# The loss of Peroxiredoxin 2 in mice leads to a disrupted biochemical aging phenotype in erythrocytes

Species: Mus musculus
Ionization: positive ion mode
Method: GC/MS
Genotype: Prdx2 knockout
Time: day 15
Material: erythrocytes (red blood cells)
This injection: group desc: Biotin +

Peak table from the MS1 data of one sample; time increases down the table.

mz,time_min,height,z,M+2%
252.5,17.14,7.7e4,-,-
399.7,17.14,7.6e4,-,-
57.2,17.14,7.6e4,-,-
399.0,17.14,1.2e5,-,-
203.1,17.14,9.0e4,-,-
149.1,17.15,1.2e5,-,-
189.1,17.15,8.8e4,-,-
72.0,17.15,2.3e5,-,-
119.1,17.15,1.3e5,-,-
328.7,17.15,1.2e5,-,-
71.1,17.15,7.5e4,-,-
387.1,17.15,7.2e4,-,-
146.2,17.16,1.8e5,-,-
204.3,17.16,1.3e5,-,-
253.3,17.16,9.8e4,-,-
190.5,17.16,1.8e5,-,-
145.5,17.16,7.9e4,-,-
323.7,17.16,7.6e4,-,-
417.0,17.16,7.0e4,-,-
340.2,17.17,1.3e5,-,-
220.4,17.17,8.1e4,-,-
68.1,17.18,1.0e5,-,-
252.1,17.18,8.1e4,-,-
416.2,17.18,7.1e4,-,-
253.4,17.19,9.2e4,-,-
255.2,17.19,8.0e4,-,-
81.0,17.19,7.1e4,-,-
338.6,17.19,9.0e4,-,-
415.9,17.19,7.9e4,-,-
59.1,17.19,1.7e5,-,-
222.2,17.19,1.3e5,-,-
209.8,17.19,8.9e4,-,-
72.4,17.20,3.3e5,-,-
204.7,17.20,1.2e5,-,-
164.4,17.20,8.2e4,-,-
280.1,17.20,1.5e5,-,-
77.1,17.20,7.3e4,-,-
323.2,17.21,7.3e4,-,-
357.1,17.21,1.0e5,-,-
284.1,17.21,1.1e5,-,-
131.3,17.21,7.6e4,-,-
95.2,17.21,7.4e4,-,-
328.0,17.22,1.3e5,-,-
134.0,17.22,9.8e4,-,-
121.1,17.22,7.3e4,-,-
278.7,17.22,8.3e4,-,-
132.1,17.22,8.0e4,-,-
190.2,17.23,1.6e5,-,-
96.9,17.23,1.3e5,-,-
223.1,17.23,8.8e4,-,-
178.1,17.23,7.7e4,-,-
279.7,17.24,1.3e5,-,-
339.4,17.24,1.2e5,-,-
295.1,17.24,9.6e4,-,-
132.3,17.24,8.0e4,-,-
264.5,17.24,7.3e4,-,-
135.3,17.24,1.4e5,-,-
313.2,17.24,7.7e4,-,-
72.1,17.25,2.6e5,-,-
340.1,17.25,1.7e5,-,-
205.9,17.25,3.4e5,-,-
189.2,17.25,8.2e4,-,-
344.1,17.25,8.0e4,-,-
71.6,17.26,8.4e4,-,-
323.3,17.26,8.3e4,-,-
219.0,17.26,1.2e5,-,-
148.9,17.26,1.0e5,-,-
343.4,17.26,1.1e5,-,-
428.7,17.27,1.7e5,-,-
401.1,17.27,1.3e5,-,-
416.1,17.27,8.3e4,-,-
268.1,17.28,1.3e5,-,-
414.7,17.28,1.1e5,-,-
134.0,17.28,9.8e4,-,-
237.0,17.28,9.3e4,-,-
339.1,17.28,9.3e4,-,-
414.3,17.28,9.0e4,-,-
503.1,17.28,8.7e4,-,-
134.4,17.28,8.5e4,-,-
354.2,17.28,8.4e4,-,-
71.5,17.29,1.0e5,-,-
95.2,17.29,8.4e4,-,-
250.7,17.29,1.1e5,-,-
81.1,17.29,7.0e4,-,-
189.5,17.30,8.5e4,-,-
145.2,17.30,7.6e4,-,-
415.7,17.30,7.0e4,-,-
279.1,17.30,1.3e5,-,-
280.2,17.31,1.9e5,-,-
354.8,17.31,1.7e5,1,-
146.0,17.31,9.8e4,-,-
196.1,17.31,8.9e4,-,-
223.2,17.31,8.6e4,-,-
176.0,17.31,1.1e5,-,-
269.1,17.32,1.2e5,1,-
250.1,17.32,9.8e4,-,-
195.0,17.32,9.4e4,-,-
292.9,17.32,9.0e4,-,-
313.1,17.32,1.1e5,-,-
266.1,17.33,1.3e5,-,-
194.2,17.33,1.2e5,-,-
414.8,17.33,1.0e5,-,-
118.8,17.33,1.0e5,-,-
132.1,17.33,9.7e4,-,-
326.0,17.33,1.6e5,-,-
219.2,17.33,9.5e4,-,-
189.1,17.33,9.1e4,-,-
339.1,17.34,7.8e4,-,-
205.7,17.35,3.3e5,-,-
203.2,17.35,8.8e4,-,-
146.5,17.35,1.7e5,-,-
400.7,17.35,7.8e4,-,-
324.0,17.36,7.7e4,-,-
326.5,17.36,1.7e5,-,-
136.1,17.36,8.5e4,-,-
367.4,17.36,7.2e4,-,-
268.1,17.36,1.2e5,-,-
96.8,17.36,1.0e5,-,-
120.3,17.36,7.2e4,-,-
210.1,17.37,1.2e5,-,-
87.2,17.37,8.0e4,-,-
161.0,17.37,7.9e4,-,-
121.1,17.38,1.1e5,-,-
162.7,17.38,7.6e4,-,-
329.0,17.38,8.3e4,-,-
145.0,17.38,9.2e4,-,-
94.0,17.38,7.1e4,-,-
177.2,17.39,1.1e5,-,-
117.1,17.39,9.5e4,-,-
278.4,17.39,7.3e4,-,-
251.1,17.40,1.3e5,-,-
279.6,17.40,1.1e5,-,-
399.1,17.40,8.8e4,-,-
430.8,17.40,7.7e4,-,-
69.1,17.40,7.4e4,-,-
328.0,17.40,1.3e5,-,-
163.0,17.41,1.2e5,-,-
354.1,17.41,8.5e4,-,-
220.5,17.41,8.4e4,-,-
292.8,17.41,7.4e4,-,-
132.1,17.41,8.9e4,-,-
313.1,17.41,7.9e4,-,-
124.9,17.41,7.2e4,-,-
311.3,17.42,3.1e5,-,-
249.1,17.42,1.6e5,-,-
326.1,17.42,1.5e5,-,-
414.8,17.42,1.3e5,-,-
178.0,17.42,7.7e4,-,-
312.3,17.42,1.4e5,-,-
146.4,17.43,1.4e5,-,-
71.2,17.43,1.0e5,-,-
129.1,17.43,7.5e4,-,-
190.3,17.43,1.2e5,-,-
222.2,17.43,1.0e5,-,-
189.1,17.43,9.0e4,-,-
204.7,17.44,1.7e5,-,-
339.0,17.44,9.1e4,-,-
356.1,17.44,1.7e5,-,-
279.8,17.44,1.3e5,-,-
489.1,17.44,8.1e4,-,-
415.6,17.44,8.5e4,-,-
357.0,17.44,7.7e4,-,-
431.2,17.45,1.4e5,-,-
105.0,17.45,8.9e4,-,-
238.9,17.45,7.4e4,-,-
77.1,17.46,7.1e4,-,-
430.2,17.46,1.5e5,-,-
295.1,17.46,8.7e4,-,-
176.1,17.46,7.5e4,-,-
339.4,17.46,8.3e4,-,-
264.4,17.46,7.1e4,-,-
431.2,17.47,1.2e5,-,-
204.1,17.47,9.5e4,-,-
220.1,17.47,8.1e4,-,-
117.0,17.48,1.0e5,-,-
57.3,17.48,7.1e4,-,-
132.0,17.48,1.1e5,-,-
145.9,17.48,8.8e4,-,-
219.2,17.48,8.2e4,-,-
324.1,17.49,7.5e4,-,-
195.0,17.49,1.2e5,-,-
353.0,17.49,7.9e4,-,-
383.1,17.49,7.8e4,-,-
398.9,17.49,7.3e4,-,-
189.0,17.49,1.0e5,-,-
102.5,17.49,9.2e4,-,-
344.1,17.50,9.2e4,-,-
293.1,17.50,9.9e4,-,-
416.1,17.50,9.4e4,-,-
190.3,17.50,7.8e4,-,-
176.0,17.50,7.7e4,-,-
121.2,17.51,1.5e5,-,-
146.3,17.51,1.4e5,-,-
203.2,17.51,8.9e4,-,-
78.1,17.51,7.3e4,-,-
205.2,17.51,2.8e5,-,-
194.1,17.51,1.4e5,-,-
163.0,17.51,1.0e5,-,-
503.1,17.51,8.9e4,-,-
145.0,17.51,7.8e4,-,-
428.8,17.51,1.7e5,-,-
279.6,17.51,1.2e5,-,-
429.9,17.52,1.4e5,-,-
97.2,17.52,1.2e5,-,-
414.5,17.52,1.2e5,-,-
132.1,17.53,1.0e5,-,-
204.3,17.53,8.7e4,-,-
280.2,17.54,1.9e5,-,-
195.2,17.54,1.0e5,-,-
295.5,17.54,7.3e4,-,-
71.8,17.54,1.6e5,-,-
219.0,17.54,7.9e4,-,-
57.1,17.54,7.1e4,-,-
357.1,17.54,9.9e4,-,-
190.0,17.54,7.5e4,-,-
323.0,17.54,7.2e4,-,-
179.1,17.55,1.0e5,-,-
220.5,17.55,9.1e4,-,-
117.1,17.55,8.2e4,-,-
399.2,17.55,7.9e4,-,-
131.0,17.55,1.6e5,-,-
269.2,17.55,1.4e5,1,-
264.6,17.55,1.2e5,-,-
204.9,17.56,1.8e5,-,-
223.1,17.56,9.5e4,-,-
118.2,17.56,8.6e4,-,-
55.1,17.56,9.2e4,-,-
203.9,17.56,7.6e4,-,-
95.5,17.56,1.5e5,-,-
132.3,17.56,9.4e4,-,-
293.0,17.56,7.9e4,-,-
190.4,17.57,1.1e5,-,-
340.1,17.57,1.3e5,-,-
324.5,17.57,7.0e4,-,-
189.2,17.58,9.3e4,-,-
416.1,17.58,9.2e4,-,-
250.1,17.59,8.4e4,-,-
239.3,17.59,7.6e4,-,-
91.2,17.60,8.3e4,-,-
145.0,17.60,8.2e4,-,-
203.5,17.60,7.6e4,-,-
205.0,17.60,1.8e5,-,-
251.0,17.60,1.6e5,-,-
324.1,17.60,8.2e4,-,-
279.1,17.61,7.5e4,-,-
203.1,17.61,1.0e5,-,-
175.9,17.61,8.1e4,-,-
338.9,17.62,1.0e5,-,-
399.0,17.62,8.0e4,-,-
89.0,17.62,7.4e4,-,-
354.3,17.62,8.2e4,-,-
416.1,17.62,7.7e4,-,-
344.2,17.62,7.7e4,-,-
268.1,17.62,1.3e5,-,-
163.1,17.62,1.1e5,-,-
90.9,17.63,8.1e4,-,-
206.0,17.63,3.0e5,-,-
428.8,17.63,1.4e5,-,-
339.2,17.63,9.7e4,-,-
489.2,17.64,7.7e4,-,-
146.4,17.64,2.3e5,-,-
193.9,17.64,9.6e4,-,-
205.6,17.64,2.9e5,-,-
357.1,17.64,9.5e4,-,-
190.1,17.64,9.5e4,-,-
88.1,17.64,8.9e4,-,-
204.4,17.65,1.2e5,-,-
204.0,17.65,8.9e4,-,-
249.4,17.65,7.4e4,-,-
340.5,17.66,2.4e5,-,-
266.1,17.66,1.3e5,-,-
314.8,17.66,8.0e4,-,-
97.4,17.66,7.2e4,-,-
81.1,17.66,7.6e4,-,-
190.4,17.67,2.3e5,-,-
146.5,17.67,2.7e5,-,-
222.1,17.67,9.0e4,-,-
428.9,17.68,1.8e5,-,-
57.1,17.68,9.9e4,-,-
165.1,17.68,7.3e4,-,-
72.0,17.68,3.2e5,-,-
279.6,17.68,1.2e5,-,-
179.2,17.68,1.0e5,-,-
239.0,17.69,1.0e5,-,-
176.0,17.69,8.7e4,-,-
195.3,17.69,8.1e4,-,-
189.2,17.69,8.5e4,-,-
313.0,17.69,7.3e4,-,-
71.4,17.69,1.0e5,-,-
85.2,17.69,9.9e4,-,-
117.1,17.70,9.4e4,-,-
296.3,17.70,7.4e4,-,-
203.1,17.70,9.4e4,-,-
134.4,17.71,8.6e4,-,-
489.4,17.71,8.5e4,-,-
205.1,17.71,2.2e5,-,-
132.6,17.71,8.5e4,-,-
134.1,17.71,8.3e4,-,-
145.1,17.71,7.8e4,-,-
279.2,17.71,1.5e5,-,-
252.2,17.71,7.9e4,-,-
402.1,17.72,7.3e4,-,-
284.1,17.72,7.2e4,-,-
339.1,17.72,1.4e5,-,-
146.0,17.73,1.4e5,-,-
431.2,17.73,9.5e4,-,-
105.0,17.74,9.6e4,-,-
176.7,17.74,1.6e5,-,-
189.1,17.74,8.9e4,-,-
278.3,17.74,8.1e4,-,-
503.0,17.74,7.1e4,1,-
189.4,17.74,7.9e4,-,-
69.2,17.74,7.8e4,-,-
97.1,17.76,7.0e4,-,-
222.2,17.76,1.1e5,-,-
339.6,17.76,1.1e5,-,-
131.3,17.76,1.0e5,-,-
91.2,17.76,9.2e4,-,-
77.1,17.76,7.6e4,-,-
220.7,17.76,1.8e5,-,-
340.1,17.76,8.5e4,-,-
81.0,17.76,7.7e4,-,-
329.0,17.77,1.3e5,-,-
354.8,17.77,1.4e5,-,-
204.1,17.77,1.4e5,-,-
253.0,17.77,1.2e5,-,-
280.1,17.78,2.3e5,-,-
118.1,17.78,8.7e4,-,-
264.5,17.78,8.5e4,-,-
146.6,17.78,3.4e5,-,-
134.1,17.79,1.1e5,-,-
95.3,17.79,9.3e4,-,-
132.4,17.79,1.0e5,-,-
344.3,17.79,9.0e4,-,-
145.4,17.80,1.1e5,-,-
417.1,17.80,8.6e4,-,-
78.2,17.80,7.6e4,-,-
96.9,17.81,1.3e5,-,-
117.2,17.81,9.1e4,-,-
72.0,17.81,1.7e5,-,-
313.0,17.81,7.3e4,-,-
357.1,17.82,8.8e4,1,-
67.1,17.82,8.6e4,-,-
344.3,17.82,7.2e4,-,-
204.6,17.83,1.5e5,-,-
254.2,17.83,8.5e4,-,-
189.2,17.83,7.7e4,-,-
279.4,17.83,1.1e5,-,-
278.9,17.84,9.9e4,-,-
195.1,17.84,1.7e5,-,-
115.0,17.84,9.9e4,-,-
340.1,17.84,9.9e4,-,-
165.1,17.84,1.1e5,-,-
489.2,17.84,7.1e4,-,-
220.6,17.85,1.5e5,-,-
417.1,17.85,7.0e4,1,-
241.1,17.85,8.0e4,-,-
189.3,17.86,8.1e4,-,-
279.9,17.86,2.0e5,-,-
250.2,17.86,8.5e4,-,-
284.0,17.86,7.6e4,-,-
431.2,17.86,1.1e5,-,-
324.2,17.87,9.9e4,-,-
503.2,17.87,8.6e4,-,-
399.1,17.87,8.5e4,-,-
164.1,17.87,8.2e4,-,-
121.1,17.87,7.4e4,-,-
85.2,17.87,7.3e4,-,-
279.0,17.87,1.0e5,-,-
71.4,17.88,1.1e5,-,-
117.1,17.88,1.0e5,-,-
344.1,17.88,9.2e4,-,-
204.1,17.88,8.8e4,-,-
95.1,17.89,9.2e4,-,-
313.4,17.89,8.1e4,-,-
284.1,17.89,8.6e4,-,-
328.0,17.90,1.6e5,-,-
356.1,17.90,1.4e5,-,-
503.2,17.90,7.0e4,-,-
339.4,17.90,1.0e5,-,-
133.7,17.91,1.1e5,-,-
357.2,17.91,1.0e5,-,-
145.0,17.91,9.2e4,-,-
116.7,17.91,7.5e4,-,-
205.1,17.91,2.7e5,-,-
220.9,17.92,2.4e5,-,-
329.0,17.92,9.3e4,-,-
190.2,17.92,1.1e5,-,-
417.1,17.93,7.2e4,-,-
134.7,17.93,8.2e4,-,-
416.1,17.93,7.7e4,-,-
357.0,17.94,7.4e4,-,-
428.2,17.94,8.6e4,-,-
223.1,17.95,8.5e4,-,-
87.2,17.95,8.3e4,-,-
401.1,17.95,1.4e5,-,-
131.1,17.95,9.1e4,-,-
280.2,17.96,2.0e5,-,-
134.0,17.96,9.2e4,-,-
278.7,17.96,7.0e4,-,-
